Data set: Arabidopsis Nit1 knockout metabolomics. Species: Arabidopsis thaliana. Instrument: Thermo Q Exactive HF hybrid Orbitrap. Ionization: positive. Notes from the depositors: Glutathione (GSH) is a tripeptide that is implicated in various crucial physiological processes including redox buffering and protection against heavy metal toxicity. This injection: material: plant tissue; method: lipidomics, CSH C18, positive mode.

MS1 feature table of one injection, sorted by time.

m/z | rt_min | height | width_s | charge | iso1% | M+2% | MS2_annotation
773.5173 | 4.54 | 2.4e7 | 2 | 1 | 48 | 13 |
589.4830 | 4.56 | 2.4e7 | 3 | 1 | 38 | - | C37H65O5+
742.5472 | 4.56 | 1.8e7 | 3 | 1 | 49 | 12 |
768.5618 | 4.57 | 2.3e8 | 4 | 1 | 49 | 13 |
778.5369 | 4.57 | 6.1e6 | 3 | 1 | 46 | - | C42H78NO8P [M+Na]+
189.1351 | 4.57 | 2.3e7 | 3 | 2 | 11 | - |
189.1406 | 4.57 | 1.5e7 | 3 | - | - | - |
189.3857 | 4.57 | 1.0e7 | 3 | - | - | - |
756.5547 | 4.58 | 2.1e9 | 3 | 1 | 47 | 12 |
189.3913 | 4.58 | 6.8e6 | 3 | - | - | - |
782.5702 | 4.61 | 1.7e9 | 4 | 1 | 49 | 13 |
932.6311 | 4.61 | 2.3e8 | 3 | 1 | 55 | 17 |
591.4986 | 4.61 | 2.4e7 | 3 | 1 | 39 | 10 |
195.6389 | 4.61 | 1.8e7 | 4 | 2 | 12 | - |
195.6447 | 4.61 | 1.1e7 | 4 | - | - | - |
195.8896 | 4.61 | 8.8e6 | 4 | - | - | - |
195.8954 | 4.61 | 5.4e6 | 4 | - | - | - |
812.5555 | 4.62 | 1.2e7 | 3 | 1 | 49 | 16 | SQDG 32:0, C41H78O12S [M+NH4]+
958.6468 | 4.65 | 3.5e7 | 4 | 1 | 62 | 24 |
337.2738 | 4.66 | 6.4e6 | 3 | 1 | 31 | - |
794.5782 | 4.67 | 5.7e8 | 3 | 1 | 50 | 14 |
549.4882 | 4.67 | 1.4e8 | 3 | 1 | 36 | 7 | C35H65O4+
738.5287 | 4.67 | 8.6e7 | 3 | 1 | 44 | 10 | PG 32:1, C38H73O10P [M+NH4]+
615.4986 | 4.67 | 7.4e7 | 3 | 1 | 45 | 10 | C39H67O5+
721.5021 | 4.67 | 2.8e7 | 3 | 1 | 43 | 12 | C38H73O10P [M+H]+
335.2581 | 4.67 | 7.7e6 | 4 | - | - | - |
597.4878 | 4.67 | 6.1e6 | 3 | 1 | 43 | - |
198.6408 | 4.67 | 5.7e6 | 3 | 2 | 13 | - |
799.5331 | 4.68 | 2.1e7 | 4 | 1 | 45 | 12 |
822.6103 | 4.68 | 6.8e6 | 3 | 1 | 50 | 14 |
744.5546 | 4.68 | 8.0e7 | 3 | 1 | 46 | 11 | C41H78NO8P [M+H]+
716.5678 | 4.68 | 7.9e7 | 3 | 1 | 47 | 12 | C40H78NO9+
838.5712 | 4.68 | 1.3e7 | 3 | 1 | 51 | 15 |
554.5147 | 4.68 | 1.3e7 | 3 | 1 | 33 | 10 | C34H68NO4+
718.5383 | 4.68 | 6.1e6 | 3 | 1 | 42 | 11 |
149.0235 | 4.69 | 1.9e7 | 2 | 1 | 8 | - | C8H5O3+
714.5080 | 4.74 | 4.2e8 | 3 | 1 | 44 | 11 | PE 34:3, C39H72NO8P [M+H]+
764.5443 | 4.74 | 7.2e7 | 3 | 1 | 46 | 12 | PG 34:2, C40H75O10P [M+NH4]+
575.5040 | 4.74 | 6.8e7 | 3 | 1 | 41 | 8 |
808.5860 | 4.74 | 6.0e7 | 3 | 1 | 52 | 15 |
747.5180 | 4.74 | 1.9e7 | 3 | 1 | 40 | 10 | C40H76O10P+
728.5235 | 4.74 | 5.6e6 | 2 | 1 | 45 | 11 | C40H75NO8P+
740.5239 | 4.75 | 3.0e8 | 3 | 1 | 47 | 12 | PE 36:4, C41H74NO8P [M+H]+
984.6633 | 4.75 | 8.0e6 | 3 | 1 | 56 | 21 |
149.0235 | 4.76 | 1.8e7 | 3 | - | - | - | C8H5O3+
770.5702 | 4.76 | 2.2e7 | 5 | 1 | 47 | 14 | C43H80NO8P [M+H]+
820.5946 | 4.78 | 2.1e7 | 3 | 1 | 52 | 16 |
784.5484 | 4.78 | 1.1e7 | 2 | 1 | 47 | 10 | C43H79NO9P+
391.2847 | 4.78 | 6.6e6 | 18 | - | - | - |
392.7784 | 4.78 | 5.9e6 | 3 | 2 | 53 | - |
399.3626 | 4.79 | 9.4e6 | 3 | 1 | 33 | 6 |
825.5497 | 4.79 | 9.1e6 | 2 | 1 | 56 | 15 |
690.5081 | 4.81 | 1.9e7 | 4 | 1 | 40 | 10 | C37H73NO8P+
149.0235 | 4.82 | 2.2e7 | 10 | - | - | - | C8H5O3+
700.5735 | 4.82 | 5.6e6 | 3 | 1 | 44 | 11 |
702.5081 | 4.83 | 8.1e6 | 4 | 1 | 41 | 10 | PE 33:2, C38H72NO8P [M+H]+
733.5583 | 4.85 | 3.5e7 | 6 | - | - | - |
411.3626 | 4.85 | 6.3e6 | 3 | 1 | 30 | 4 | C29H47O+
279.1594 | 4.86 | 3.0e7 | 19 | - | - | - |
551.5042 | 4.86 | 2.6e7 | 3 | 1 | 38 | 7 | C35H67O4+
740.5466 | 4.86 | 1.5e7 | 3 | 1 | 44 | 12 |
770.5706 | 4.87 | 8.4e7 | 3 | 1 | 48 | 13 | C43H80NO8P [M+H]+
130.1592 | 4.87 | 1.4e7 | 21 | - | - | - | C8H20N+
186.0583 | 4.88 | 1.1e7 | 12 | - | - | - |
732.5551 | 4.89 | 7.9e7 | 6 | - | - | - |
734.5613 | 4.89 | 8.8e6 | 6 | 1 | 18 | 3 |
850.5968 | 4.89 | 7.9e6 | 4 | 1 | 51 | 15 |
946.6473 | 4.89 | 5.8e6 | 3 | 1 | 50 | 15 |
951.6008 | 4.89 | 5.8e6 | 3 | 1 | 52 | 17 |
603.5353 | 4.90 | 5.9e6 | 3 | 1 | 43 | 8 |
554.5149 | 4.90 | 5.6e6 | 2 | 1 | 36 | 8 |
796.5860 | 4.90 | 1.8e7 | 4 | 1 | 53 | 13 | C45H83NO8P+
577.5197 | 4.92 | 4.0e7 | 3 | 1 | 41 | 9 | C37H69O4+
766.5603 | 4.92 | 3.7e7 | 3 | 1 | 45 | 12 | PG 34:1, C40H77O10P [M+NH4]+
749.5343 | 4.92 | 9.9e6 | 3 | 1 | 45 | 10 | C40H77O10P [M+H]+
744.5637 | 4.93 | 6.9e6 | 2 | 1 | 45 | 10 |
466.5351 | 4.95 | 1.1e7 | 3 | 1 | 38 | 7 |
780.5519 | 4.95 | 9.6e6 | 2 | 1 | 43 | - | C42H80NO8P [M+Na]+
758.5708 | 4.96 | 1.8e9 | 4 | 1 | 47 | 12 | C42H81NO8P+
189.6391 | 4.96 | 1.9e7 | 4 | 2 | 12 | - |
189.6446 | 4.96 | 1.2e7 | 4 | - | - | - |
189.8897 | 4.96 | 9.2e6 | 4 | - | - | - |
189.8953 | 4.96 | 5.6e6 | 4 | - | - | - |
717.5913 | 4.99 | 8.5e6 | 3 | 1 | 45 | - | SM 35:1;O2, C40H81N2O6P [M+H]+
337.2741 | 4.99 | 8.0e6 | 3 | 1 | 28 | - | C21H37O3+
934.6472 | 5.00 | 1.1e8 | 4 | 1 | 56 | 18 |
313.2740 | 5.00 | 1.1e7 | 3 | 1 | 19 | - | C19H37O3+
630.5094 | 5.01 | 6.2e6 | 3 | 1 | 46 | 15 | DG 36:6, C39H64O5 [M+NH4]+
575.5043 | 5.01 | 6.0e6 | 3 | 1 | 46 | - | C37H67O4+
939.6025 | 5.01 | 7.0e6 | 3 | 1 | 52 | 21 |
149.0235 | 5.02 | 1.5e7 | 3 | - | - | - | C8H5O3+
728.5237 | 5.03 | 6.8e6 | 3 | 1 | 43 | 10 |
784.5862 | 5.05 | 7.2e8 | 4 | 1 | 50 | 14 |
770.5787 | 5.05 | 1.8e8 | 4 | 1 | 47 | 13 |
591.4989 | 5.05 | 2.1e7 | 4 | 1 | 42 | - |
196.1429 | 5.05 | 7.7e6 | 4 | 2 | 14 | - |
806.5674 | 5.05 | 7.6e6 | 5 | 1 | 45 | - |
874.6180 | 5.05 | 5.5e6 | 3 | 1 | 52 | 18 |
775.5342 | 5.05 | 2.1e7 | 5 | 1 | 47 | 12 |
960.6623 | 5.05 | 5.8e6 | 4 | 1 | 51 | 22 |
